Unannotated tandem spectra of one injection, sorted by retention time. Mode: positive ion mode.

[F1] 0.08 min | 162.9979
mass: [55.9349, 80.9451, 84.9597, 98.9553, 102.9702, 105.0333, 115.9699, 116.9660, 120.9807, 134.0122, 139.9821, 140.0297, 140.9823, 143.9968]
y: [3, 10, 40, 5, 15, 3, 3, 54, 10, 3, 100, 19, 4, 3]

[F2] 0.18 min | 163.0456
mass: [55.9348, 56.9653, 80.9451, 84.9597, 98.9555, 102.9702, 105.0335, 116.9660, 120.9807, 134.0123, 138.9852, 139.9820, 140.0297, 140.9822, 163.0461]
y: [3, 3, 8, 44, 4, 14, 4, 52, 12, 3, 2, 100, 19, 5, 11]

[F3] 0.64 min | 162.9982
mass: [56.9653, 80.9452, 84.9598, 98.9556, 102.9702, 105.0337, 116.9661, 120.9810, 134.0123, 138.9859, 139.9822, 140.0298, 140.9826]
y: [4, 12, 41, 4, 14, 5, 54, 12, 3, 3, 100, 26, 5]

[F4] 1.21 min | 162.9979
mass: [61.0110, 75.0264, 80.9451, 84.9598, 97.0283, 98.9556, 102.9702, 105.0334, 116.9661, 120.9807, 134.0124, 138.9861, 139.9821, 140.0296, 140.9822, 143.9969]
y: [10, 7, 10, 42, 4, 4, 13, 4, 53, 10, 4, 3, 100, 22, 5, 3]

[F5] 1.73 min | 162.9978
mass: [80.9451, 84.9597, 98.9556, 102.9702, 105.0337, 116.9660, 120.9808, 134.0124, 138.9852, 139.9821, 140.0298, 140.9824]
y: [12, 50, 4, 16, 4, 54, 9, 3, 5, 100, 19, 5]

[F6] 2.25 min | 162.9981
mass: [75.0264, 80.9452, 84.9597, 98.9557, 102.9700, 105.0333, 116.9660, 120.9807, 134.0123, 138.9862, 139.9821, 140.0298, 140.9814]
y: [4, 10, 40, 3, 12, 5, 54, 8, 5, 4, 100, 30, 6]

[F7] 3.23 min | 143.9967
mass: [56.9653, 70.0126, 79.0180, 84.9597, 88.0231, 97.0075, 97.0285, 102.9702, 116.0018, 120.0236, 120.9807, 121.9661, 122.0192, 134.0122, 138.9910]
y: [11, 3, 35, 100, 34, 5, 3, 30, 2, 7, 20, 6, 47, 5, 4]

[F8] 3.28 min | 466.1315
mass: [200.0594, 236.0597, 238.0745, 254.0698, 255.0722, 272.0800, 343.1331, 344.1360, 361.1436, 362.1465, 379.1542, 380.1549, 384.1604, 443.1146]
y: [3, 12, 2, 49, 2, 6, 29, 3, 100, 8, 46, 4, 4, 5]

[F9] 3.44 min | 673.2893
mass: [180.1017, 213.1236, 285.1584, 343.1655, 344.1730, 345.1759, 468.2480, 469.2552, 548.2050, 673.2899]
y: [3, 2, 6, 38, 100, 7, 3, 8, 7, 29]

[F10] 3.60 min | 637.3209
mass: [70.0654, 72.0810, 86.0966, 140.0682, 148.1402, 180.1026, 271.1452, 279.1319, 310.8198, 329.1485, 333.0645, 343.1649, 344.1730, 345.1762, 469.2565, 501.2062, 512.2379, 580.8802, 600.6298, 637.3233]
y: [2, 3, 4, 3, 2, 2, 7, 2, 2, 2, 2, 41, 100, 8, 14, 2, 8, 3, 2, 24]

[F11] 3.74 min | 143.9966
mass: [56.9652, 60.9582, 70.0128, 79.0180, 84.9598, 88.0232, 90.0196, 97.0076, 97.0285, 102.9702, 120.0235, 120.9807, 121.9660, 122.0192, 134.0121, 138.9909, 143.9969]
y: [16, 2, 7, 66, 100, 62, 2, 6, 4, 31, 8, 23, 10, 53, 5, 3, 2]

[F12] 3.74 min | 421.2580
mass: [81.0700, 85.0648, 93.0700, 95.0856, 101.0595, 105.0698, 107.0857, 109.1011, 119.0855, 121.1012, 123.0802, 125.0961, 127.0753, 131.0857, 133.1014, 145.1011, 147.1167, 155.0856, 157.1011, 159.1169, 161.0959, 163.1116, 175.1114, 183.1166, 185.1320, 191.1067, 197.1324, 209.1332, 321.2194, 331.2059, 339.2317, 349.2159, 367.2259, 385.2359, 403.2476, 421.2627]
y: [34, 10, 52, 57, 12, 29, 13, 14, 70, 14, 10, 12, 10, 16, 15, 30, 13, 12, 25, 12, 26, 14, 10, 15, 27, 11, 16, 12, 15, 12, 12, 62, 100, 99, 85, 78]

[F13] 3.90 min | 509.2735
mass: [108.0808, 126.0911, 144.0807, 168.1018, 180.1018, 181.1052, 217.0973, 293.1852, 305.1853]
y: [2, 3, 29, 13, 100, 4, 10, 7, 7]

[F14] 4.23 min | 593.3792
mass: [84.0445, 96.0812, 108.0809, 140.0695, 155.0815, 158.0812, 180.1019, 186.0764, 204.0869, 303.1706, 345.1814, 372.2897, 373.2944, 390.3004, 391.3028, 426.2995, 503.3449, 593.3857]
y: [3, 2, 3, 8, 2, 3, 10, 12, 8, 3, 2, 68, 8, 100, 15, 2, 3, 8]

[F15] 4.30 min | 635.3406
mass: [140.0686, 148.0732, 202.0838, 203.0875, 204.0634, 206.0786, 327.1679, 331.1624, 332.1661, 635.3422]
y: [2, 18, 42, 2, 12, 17, 18, 100, 7, 8]

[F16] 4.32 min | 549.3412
mass: [140.0690, 227.1548, 285.1601, 299.1749, 300.1825, 301.1872, 424.2589, 425.2669, 426.2711, 463.2355, 481.2455, 499.2589, 531.3639, 549.3438]
y: [2, 3, 2, 39, 100, 8, 9, 14, 3, 3, 4, 5, 4, 57]

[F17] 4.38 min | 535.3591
mass: [69.0702, 93.0698, 107.0857, 109.1011, 119.0854, 121.1010, 128.0711, 140.0683, 180.1030, 433.0386, 447.2426, 448.2473, 517.3383]
y: [55, 89, 100, 64, 87, 83, 61, 98, 88, 68, 83, 97, 61]

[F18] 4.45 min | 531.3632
mass: [81.0699, 363.2543, 445.2277, 463.2367, 467.3083, 513.3488]
y: [60, 64, 77, 100, 53, 58]

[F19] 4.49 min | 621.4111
mass: [72.0811, 140.0682, 159.1167, 168.1021, 186.1127, 204.1231, 214.1076, 232.1168, 355.2621, 372.2903, 373.2920, 389.2886, 390.2490, 390.3001, 391.3044, 513.3674, 531.3801, 621.4124]
y: [3, 9, 2, 3, 11, 3, 17, 9, 3, 53, 6, 7, 3, 100, 10, 2, 3, 9]

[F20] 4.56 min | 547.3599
mass: [140.0685, 140.0778, 170.8526, 211.2517, 435.4359, 511.3392, 529.3536, 547.3658]
y: [10, 2, 1, 1, 2, 6, 16, 100]

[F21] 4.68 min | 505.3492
mass: [67.0546, 69.0702, 81.0700, 86.0967, 95.0854, 105.0697, 107.0861, 109.1013, 119.0859, 120.1479, 121.1009, 131.1180, 133.1012, 135.0808, 135.1172, 143.0868, 145.1009, 147.0795, 147.1165, 148.0601, 149.1313, 157.1021, 159.1173, 161.1326, 171.1167, 200.1452, 440.3098, 445.2192, 469.3831, 486.3264, 487.3320, 505.3480]
y: [4, 6, 8, 5, 11, 8, 6, 9, 6, 5, 8, 10, 7, 8, 8, 5, 10, 7, 5, 5, 5, 5, 5, 6, 6, 5, 7, 5, 7, 10, 10, 100]

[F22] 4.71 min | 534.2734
mass: [95.0854, 121.1008, 411.2202, 429.2325, 430.2352, 447.2421, 448.2463, 465.2524, 466.2535, 483.2624, 488.2657, 493.2472, 511.2585, 517.3493]
y: [2, 2, 11, 18, 3, 52, 6, 100, 11, 16, 6, 11, 16, 3]

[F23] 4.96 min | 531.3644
mass: [74.9644, 88.9609, 209.1156, 379.2466, 497.9353, 513.3266, 515.6749, 531.3715]
y: [2, 2, 2, 2, 2, 2, 2, 100]

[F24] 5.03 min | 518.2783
mass: [51.9608, 62.9350, 81.0698, 84.9596, 93.0699, 105.0700, 123.0812, 140.0685, 149.9458, 188.0846, 200.0831, 395.2269, 413.2354, 431.2471, 449.2568, 450.2609, 467.2682, 468.2712, 495.2597, 501.3500]
y: [2, 2, 3, 5, 5, 3, 3, 4, 3, 3, 3, 4, 33, 56, 100, 13, 80, 7, 22, 5]

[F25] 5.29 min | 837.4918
mass: [63.0152, 161.1316, 355.2649, 373.2751, 427.1948, 445.2037, 446.2077, 447.2076, 463.2125, 501.1723]
y: [4, 5, 8, 9, 8, 100, 39, 10, 11, 5]

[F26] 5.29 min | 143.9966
mass: [56.9653, 62.9295, 70.0128, 79.0181, 84.9598, 88.0232, 89.0210, 90.0194, 97.0285, 102.9702, 103.9555, 120.9806, 121.9662, 122.0193]
y: [15, 6, 10, 100, 24, 82, 2, 2, 5, 7, 3, 4, 44, 14]

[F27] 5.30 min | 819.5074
mass: [355.2629, 413.2667, 429.2308, 430.2343, 445.2049, 447.2417, 448.2455, 465.2496, 470.2577, 819.5089]
y: [3, 8, 23, 3, 5, 100, 11, 3, 3, 4]

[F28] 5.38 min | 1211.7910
mass: [429.2324, 430.2339, 447.2419, 448.2479, 465.2518, 466.2567, 775.8456, 819.5108, 820.5105, 821.5184, 1064.8912, 1207.7906]
y: [41, 7, 100, 25, 66, 7, 6, 35, 7, 6, 5, 6]

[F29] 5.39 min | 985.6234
mass: [67.9754, 83.0856, 126.0911, 168.0185, 168.1013, 180.1017, 206.1174, 332.0947, 345.1815, 347.4240, 456.5193, 470.2665, 490.0509, 490.3270, 506.7072, 508.3386, 532.3432, 550.3527, 550.4374, 551.3566, 568.3654, 595.3498, 657.4200, 675.4374, 693.4485, 939.8242, 962.6897]
y: [3, 3, 6, 3, 4, 12, 4, 3, 20, 3, 3, 18, 3, 11, 4, 6, 16, 100, 5, 16, 22, 26, 7, 40, 25, 3, 4]

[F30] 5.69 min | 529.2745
mass: [255.2112, 406.1962, 407.1665, 409.1822, 410.1895, 411.1982, 412.2005, 424.2036, 427.1933, 428.2036, 429.2086, 430.2119, 447.2193, 448.2232, 452.2259, 465.2304]
y: [4, 2, 3, 13, 2, 100, 13, 2, 12, 3, 86, 12, 31, 4, 5, 12]

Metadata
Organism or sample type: Rattus norvegicus
Instrument: maXis
Preparation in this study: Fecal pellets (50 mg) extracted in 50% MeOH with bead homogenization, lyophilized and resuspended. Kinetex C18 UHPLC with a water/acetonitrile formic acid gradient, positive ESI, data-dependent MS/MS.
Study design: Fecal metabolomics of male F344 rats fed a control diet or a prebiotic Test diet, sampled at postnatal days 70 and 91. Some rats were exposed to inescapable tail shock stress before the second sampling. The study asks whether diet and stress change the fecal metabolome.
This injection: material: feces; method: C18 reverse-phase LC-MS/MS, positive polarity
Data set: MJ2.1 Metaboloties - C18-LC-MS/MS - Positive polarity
